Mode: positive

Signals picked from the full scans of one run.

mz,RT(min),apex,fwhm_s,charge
737.616,17.03,7.3e1,7,-
500.408,17.03,6.3e1,7,-
768.680,17.03,5.8e1,6,-
949.775,17.03,4.1e1,4,-
702.218,17.04,1.4e2,4,-
379.309,17.04,1.3e2,7,-
713.611,17.04,1.0e2,7,-
742.646,17.04,9.9e1,4,-
729.620,17.04,9.1e1,5,-
408.355,17.04,7.8e1,11,-
754.652,17.04,7.2e1,9,-
409.351,17.04,6.2e1,4,-
434.370,17.04,4.6e1,2,-
504.434,17.05,1.5e2,9,-
701.604,17.05,1.5e2,3,-
641.549,17.05,1.5e2,4,-
558.472,17.05,1.4e2,5,-
530.452,17.05,1.4e2,5,-
698.608,17.05,1.3e2,4,-
714.611,17.05,1.3e2,9,-
685.584,17.05,1.2e2,9,-
488.401,17.05,1.1e2,18,-
554.454,17.05,1.0e2,6,-
395.341,17.05,9.4e1,14,-
747.585,17.05,8.7e1,11,-
448.380,17.05,7.9e1,7,-
738.624,17.05,7.1e1,6,-
556.574,17.05,6.1e1,6,-
1035.891,17.05,5.7e1,10,-
1061.907,17.05,5.6e1,5,-
1015.870,17.05,5.0e1,5,-
653.571,17.06,1.7e2,9,-
499.405,17.06,1.7e2,15,-
492.434,17.06,1.4e2,6,-
554.550,17.06,1.4e2,12,-
671.564,17.06,1.3e2,10,-
490.423,17.06,1.3e2,11,-
652.564,17.06,1.3e2,6,-
457.354,17.06,1.0e2,11,-
725.615,17.06,9.6e1,4,-
